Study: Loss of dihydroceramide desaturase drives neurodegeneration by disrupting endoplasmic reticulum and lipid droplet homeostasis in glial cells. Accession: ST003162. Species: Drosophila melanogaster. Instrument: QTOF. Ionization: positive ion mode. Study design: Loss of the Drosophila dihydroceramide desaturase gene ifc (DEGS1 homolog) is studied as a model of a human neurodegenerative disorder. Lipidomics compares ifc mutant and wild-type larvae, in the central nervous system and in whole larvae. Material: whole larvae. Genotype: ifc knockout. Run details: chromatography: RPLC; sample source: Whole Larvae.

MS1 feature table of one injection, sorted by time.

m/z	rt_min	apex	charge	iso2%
77.037	2.08	2.6e3	-	-
369.169	2.08	1.6e3	-	-
527.286	2.08	1.4e3	1	-
227.204	2.08	1.3e3	-	-
518.277	2.08	1.3e3	-	-
533.251	2.08	1.3e3	1	-
279.092	2.08	6.7e3	1	28
93.069	2.08	2.9e3	-	-
380.213	2.08	2.8e3	-	-
366.198	2.08	1.7e3	-	-
136.069	2.08	1.3e3	-	-
479.311	2.09	1.7e3	1	-
517.269	2.09	1.7e3	-	-
501.292	2.09	1.7e3	-	-
87.044	2.10	2.3e3	-	-
185.078	2.10	1.6e3	-	-
380.254	2.11	1.5e3	-	-
113.081	2.12	1.6e3	-	-
498.363	2.13	3.2e3	1	-
276.198	2.13	1.6e3	-	-
88.085	2.13	2.1e3	-	-
442.351	2.13	1.6e3	1	-
374.290	2.14	5.0e3	1	-
416.337	2.14	1.8e3	-	-
158.090	2.14	1.6e3	-	-
500.379	2.15	4.3e3	1	-
342.309	2.15	1.5e3	-	-
426.306	2.16	2.1e3	-	-
102.056	2.17	2.5e3	-	-
415.212	2.17	2.4e3	-	-
163.117	2.17	1.4e3	-	-
239.225	2.18	8.0e3	-	-
225.209	2.18	3.5e3	1	41
136.062	2.18	1.6e3	-	-
516.331	2.18	1.5e3	1	-
1257.460	2.18	1.4e3	-	-
398.312	2.18	1.4e3	-	-
149.024	2.19	1.3e3	-	-
326.209	2.20	2.0e3	1	-
225.114	2.20	1.4e3	-	-
357.286	2.21	6.7e3	1	-
274.274	2.22	6.0e3	1	-
366.250	2.22	1.4e3	-	-
355.242	2.23	1.3e3	-	-
191.164	2.23	1.3e3	-	-
275.186	2.23	1.8e3	-	-
148.078	2.23	1.3e3	-	-
632.416	2.26	2.9e3	1	-
458.348	2.27	1.6e3	-	-
198.222	2.27	3.0e3	1	-
210.221	2.27	2.9e3	1	-
131.112	2.27	1.6e3	-	-
582.246	2.28	2.3e3	-	-
976.305	2.28	1.3e3	-	-
605.236	2.28	1.3e3	-	-
230.247	2.29	1.7e3	-	-
556.406	2.30	2.3e3	1	-
1118.358	2.30	1.5e3	-	-
322.223	2.31	2.8e3	-	-
246.153	2.32	5.0e3	1	-
512.344	2.32	2.9e3	1	-
339.121	2.32	9.5e3	1	10
388.269	2.32	4.2e3	1	-
402.285	2.32	3.5e3	1	-
229.145	2.32	1.8e3	-	-
356.279	2.32	1.6e3	-	-
171.100	2.32	1.5e3	-	-
359.218	2.32	1.5e3	-	-
558.421	2.33	3.0e3	1	-
345.203	2.33	2.9e3	-	-
55.018	2.33	2.3e3	-	-
374.254	2.33	1.6e3	-	-
355.242	2.33	1.5e3	-	-
484.347	2.34	1.4e3	1	-
285.206	2.35	2.8e3	-	-
158.154	2.35	2.1e3	-	-
328.213	2.36	2.5e3	-	-
293.232	2.36	1.9e3	-	-
111.089	2.36	1.6e3	-	-
544.314	2.37	1.6e3	-	-
119.086	2.37	9.1e3	1	-
530.275	2.37	6.3e3	1	13
474.279	2.37	6.0e3	1	-
281.139	2.37	5.8e3	1	-
437.194	2.37	5.1e3	1	-
135.082	2.37	4.7e3	-	-
241.222	2.37	3.4e3	-	-
91.054	2.37	2.6e3	-	-
107.085	2.37	1.7e3	-	-
504.260	2.37	1.4e3	-	-
555.317	2.38	1.9e3	1	-
440.863	2.38	1.8e3	-	-
275.185	2.38	1.5e3	-	-
255.157	2.38	1.5e3	-	-
297.168	2.38	1.3e3	-	-
242.917	2.39	2.0e3	-	-
301.286	2.41	2.5e3	-	-
369.280	2.41	1.4e3	-	-
343.296	2.42	3.3e3	-	-
240.231	2.42	2.4e3	-	-
270.316	2.42	3.2e3	1	-
290.269	2.42	2.9e3	-	-
214.253	2.44	1.3e3	-	-
113.081	2.46	1.8e3	-	-
778.462	2.46	1.3e3	1	-
380.264	2.47	3.4e3	1	-
440.277	2.47	1.8e3	1	-
249.206	2.48	3.0e3	-	-
288.253	2.49	3.7e3	1	-
194.118	2.49	2.8e3	-	-
111.090	2.49	1.9e3	-	-
272.259	2.52	5.0e3	-	-
614.448	2.53	1.7e3	1	-
368.279	2.54	4.4e3	-	-
288.290	2.56	2.9e3	-	-
616.463	2.56	2.3e3	1	-
428.180	2.56	1.9e3	1	-
347.253	2.56	1.5e3	-	-
355.254	2.56	1.3e3	-	-
426.182	2.57	4.5e3	-	-
376.260	2.57	1.9e3	-	-
402.215	2.57	6.8e3	-	-
82.053	2.57	4.7e3	-	-
311.222	2.57	2.5e3	-	-
562.205	2.57	2.0e3	1	-
318.254	2.58	5.6e3	-	-
422.313	2.58	5.0e3	1	-
727.511	2.58	3.8e3	1	-
172.170	2.58	2.9e3	-	-
465.380	2.58	2.0e3	1	-
584.186	2.58	1.6e3	1	-
404.220	2.58	1.3e3	-	-
346.249	2.59	5.7e3	-	-
306.292	2.59	4.9e3	1	-
387.194	2.59	4.4e3	-	-
336.238	2.59	2.7e3	-	-
582.439	2.59	1.9e3	1	-
789.434	2.59	1.9e3	1	55
536.138	2.59	1.4e3	-	-
750.445	2.60	7.1e3	1	14
408.224	2.60	1.9e3	-	-
360.176	2.60	1.5e3	-	-
488.313	2.61	6.3e3	1	-
134.045	2.61	4.0e3	-	-
445.247	2.61	2.7e3	-	-
319.256	2.61	1.7e3	-	-
298.197	2.61	1.6e3	-	-
338.194	2.62	3.6e3	1	-
474.297	2.62	2.7e3	1	-
431.231	2.62	2.3e3	-	-
354.168	2.62	2.0e3	-	-
88.039	2.62	1.6e3	-	-
502.257	2.62	1.5e3	-	-
242.248	2.63	3.8e3	1	-
502.317	2.63	1.9e3	1	-
415.212	2.64	5.3e3	1	-
335.258	2.64	4.2e3	-	-
500.344	2.64	3.8e3	1	-
577.277	2.64	1.9e3	1	-
336.258	2.64	1.6e3	-	-
459.250	2.64	1.6e3	-	-
617.269	2.64	1.4e3	-	-
595.288	2.65	4.7e3	1	10
516.332	2.65	3.7e3	-	-
453.168	2.65	2.4e3	1	-
230.248	2.66	1.9e3	-	-
85.028	2.67	2.1e3	-	-
514.360	2.71	5.5e3	1	-
311.224	2.71	1.5e3	-	-
236.904	2.71	1.4e3	-	-
142.118	2.72	2.3e3	-	-
101.071	2.73	1.5e3	-	-
155.129	2.76	4.7e3	-	-
330.228	2.76	2.6e3	-	-
352.212	2.76	1.3e3	-	-
147.076	2.77	7.5e3	-	-
113.060	2.77	3.6e3	1	-
298.188	2.77	1.3e3	-	-
141.091	2.77	1.3e3	-	-
331.218	2.78	5.5e3	1	-
526.358	2.78	1.4e3	1	-
271.155	2.78	1.4e3	-	-
113.081	2.78	1.3e3	-	-
266.244	2.79	1.6e3	-	-
577.277	2.80	4.0e3	1	-
595.288	2.80	2.5e3	1	-
136.074	2.80	1.4e3	-	-
674.504	2.81	1.5e3	-	-
672.490	2.81	1.4e3	-	-
450.306	2.81	1.4e3	-	-
355.256	2.81	3.0e3	1	-
978.320	2.81	2.9e3	1	-
377.242	2.81	2.2e3	-	-
456.380	2.81	1.5e3	-	-
225.210	2.82	4.1e3	-	-
393.215	2.82	1.6e3	-	-
441.189	2.82	1.4e3	-	-
466.293	2.83	9.5e3	1	6
136.062	2.84	1.9e3	-	-
527.262	2.87	1.4e3	-	-
